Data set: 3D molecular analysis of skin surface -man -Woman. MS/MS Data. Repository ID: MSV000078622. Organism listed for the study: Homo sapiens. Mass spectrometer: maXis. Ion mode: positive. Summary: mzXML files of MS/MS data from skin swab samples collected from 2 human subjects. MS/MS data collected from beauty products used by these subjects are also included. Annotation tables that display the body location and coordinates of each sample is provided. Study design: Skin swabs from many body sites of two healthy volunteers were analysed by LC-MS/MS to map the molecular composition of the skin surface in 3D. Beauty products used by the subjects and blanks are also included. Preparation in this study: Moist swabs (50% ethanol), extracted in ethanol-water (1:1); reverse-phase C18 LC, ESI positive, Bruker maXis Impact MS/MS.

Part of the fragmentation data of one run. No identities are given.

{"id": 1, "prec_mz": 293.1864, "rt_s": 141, "mass_to_charge": [86.8817, 90.0262, 96.8703, 119.9681, 123.0415, 147.0431, 157.0110, 160.1339, 161.1375, 165.0515, 179.0298, 181.1236, 202.0852, 203.0851, 207.0608, 212.9818, 216.0599, 233.1561, 236.9610, 237.9055, 238.0160, 247.0502, 252.0647, 273.1523, 273.2202, 275.0468, 291.0735, 291.1652], "ab": [26, 21, 19, 26, 46, 24, 7, 100, 27, 32, 16, 18, 20, 25, 22, 30, 31, 19, 15, 5, 28, 17, 14, 19, 38, 22, 13, 25]}

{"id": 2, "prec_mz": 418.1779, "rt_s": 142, "mass_to_charge": [116.0336, 125.1009, 127.1101, 133.0878, 181.0594, 189.9851, 195.1216, 207.1210, 208.9495, 226.0845, 235.0898, 236.9488, 283.1994, 286.1038, 295.1075, 312.1888, 313.1882, 327.1321, 330.1048, 330.1301, 345.8508, 386.1007, 390.1980, 397.1992, 401.2420, 403.2388, 407.0724, 415.8484], "ab": [20, 22, 26, 20, 23, 25, 24, 23, 24, 23, 25, 20, 29, 20, 27, 23, 27, 22, 21, 21, 28, 32, 34, 24, 100, 26, 22, 28]}

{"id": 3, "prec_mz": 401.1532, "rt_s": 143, "mass_to_charge": [123.1225, 148.0602, 158.1152, 189.1242, 207.1437, 219.0717, 219.1395, 225.1484, 240.1486, 241.1025, 251.1303, 254.9768, 255.1325, 260.8286, 261.0987, 283.0755, 309.0496, 310.1631, 337.6942, 345.2330, 358.2475, 371.1307, 376.9658, 381.2164, 386.0695, 387.7057, 398.1794, 399.2184], "ab": [57, 43, 50, 44, 47, 59, 54, 100, 49, 41, 61, 50, 40, 44, 69, 48, 44, 44, 47, 41, 41, 49, 63, 49, 47, 76, 42, 98]}

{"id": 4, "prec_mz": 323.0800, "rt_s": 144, "mass_to_charge": [153.1573, 158.0928, 160.1287, 188.1299, 205.0612, 205.1210, 214.9178, 222.0778, 265.1104, 265.2539, 267.1112, 267.2641, 268.1563, 269.1708, 279.1317, 283.2732, 285.2747, 292.1272, 292.1612, 293.0668, 297.7598, 305.1506, 307.1355, 307.1982, 309.1687, 321.2238], "ab": [79, 51, 62, 87, 74, 85, 89, 100, 74, 58, 68, 49, 53, 49, 81, 74, 57, 23, 91, 89, 28, 94, 94, 85, 57, 66]}

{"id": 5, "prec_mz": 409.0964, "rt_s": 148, "mass_to_charge": [106.0248, 124.0407, 125.0899, 127.0474, 147.0594, 185.0851, 249.0879, 250.0733, 253.1074, 260.1415, 278.1584, 280.0935, 282.1055, 306.0762, 312.1644, 316.1645, 318.1067, 321.1630, 326.1360, 330.2389, 348.2089, 361.0935, 373.1273, 388.2078, 391.3510, 393.1760, 406.7395, 407.3900], "ab": [70, 100, 64, 64, 50, 54, 53, 87, 76, 74, 49, 37, 96, 60, 47, 43, 57, 41, 74, 57, 51, 44, 39, 60, 66, 87, 57, 39]}

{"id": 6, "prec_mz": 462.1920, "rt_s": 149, "mass_to_charge": [91.0564, 133.0844, 136.0719, 152.0731, 157.1359, 163.1015, 167.0649, 198.1272, 213.0721, 224.0932, 240.1056, 267.1242, 274.8161, 275.0999, 279.1190, 285.1320, 328.0833, 339.1919, 345.8177, 358.0971, 370.9432, 371.1195, 375.1021, 390.1983, 445.2641, 447.2699, 457.1969, 460.1378], "ab": [31, 20, 18, 18, 18, 26, 18, 15, 17, 26, 26, 18, 29, 15, 19, 34, 17, 15, 27, 18, 15, 16, 19, 20, 100, 23, 17, 22]}

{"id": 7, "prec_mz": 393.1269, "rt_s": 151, "mass_to_charge": [99.0805, 105.0638, 139.0783, 149.0244, 167.0262, 201.1245, 213.1590, 219.0835, 226.0845, 231.1095, 241.1303, 250.0686, 298.0790, 300.8618, 301.1691, 309.2140, 311.1839, 319.8979, 332.2442, 350.1163, 351.1411, 352.1936, 358.1533, 373.1424, 376.1122, 385.1003, 391.1538, 391.2004], "ab": [77, 79, 95, 67, 84, 95, 67, 100, 63, 90, 74, 95, 65, 81, 65, 68, 61, 93, 90, 84, 100, 70, 86, 81, 68, 70, 84, 72]}

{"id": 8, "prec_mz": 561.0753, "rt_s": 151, "mass_to_charge": [123.0525, 138.0943, 156.1121, 191.0509, 225.1100, 248.0616, 279.1315, 299.1589, 302.0400, 314.0764, 328.1407, 363.0851, 368.1271, 377.1892, 405.6722, 411.0168, 438.9482, 477.0109, 481.0967, 484.7529, 488.4537, 500.3614, 505.1003, 506.2817, 518.4942, 536.5163, 555.5544, 559.2098], "ab": [61, 58, 63, 60, 54, 60, 82, 57, 85, 51, 73, 78, 67, 61, 70, 72, 57, 49, 66, 81, 60, 63, 67, 61, 66, 61, 100, 57]}

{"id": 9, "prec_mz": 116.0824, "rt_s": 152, "mass_to_charge": [96.9604, 102.1005, 113.9668, 114.0957], "ab": [67, 96, 100, 70]}

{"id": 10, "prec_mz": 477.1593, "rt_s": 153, "mass_to_charge": [168.0696, 223.0903, 231.0824, 231.1066, 245.0805, 251.0863, 254.1482, 264.1628, 281.1803, 291.1620, 306.1074, 315.1179, 319.1119, 320.8598, 333.0693, 347.2032, 388.0900, 397.1200, 406.3782, 413.2837, 415.2604, 433.1305, 435.6565, 454.7362, 457.0861, 459.1606, 473.9301, 474.2681], "ab": [66, 53, 59, 54, 51, 72, 51, 59, 53, 54, 71, 53, 65, 90, 63, 53, 76, 57, 72, 57, 51, 100, 62, 60, 60, 65, 63, 68]}

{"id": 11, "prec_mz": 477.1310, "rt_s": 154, "mass_to_charge": [84.9723, 123.0482, 133.0476, 133.0889, 148.0868, 150.0965, 184.0684, 193.9198, 200.1717, 205.2036, 206.0512, 235.0941, 259.0832, 267.1631, 281.1435, 283.0521, 291.1178, 295.1008, 295.1897, 297.1487, 358.0890, 389.1099, 391.1225, 415.1913, 459.2500, 472.5446, 474.7232, 475.3261], "ab": [59, 86, 95, 64, 78, 66, 81, 59, 64, 59, 91, 78, 83, 80, 64, 70, 93, 66, 68, 68, 86, 63, 70, 78, 70, 100, 64, 63]}

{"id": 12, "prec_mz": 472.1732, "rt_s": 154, "mass_to_charge": [113.0686, 155.0745, 159.0852, 189.0755, 208.1333, 225.0982, 243.1433, 261.1084, 262.1192, 288.1981, 289.0027, 295.1076, 300.0960, 309.2071, 324.2661, 348.0157, 352.1227, 373.0695, 379.0979, 403.1750, 411.0291, 413.2755, 423.2634, 425.2474, 455.2507, 457.2434, 469.0297, 469.1988], "ab": [34, 35, 34, 30, 41, 28, 28, 31, 33, 28, 38, 38, 35, 32, 38, 33, 42, 35, 31, 43, 28, 38, 28, 41, 100, 36, 34, 49]}
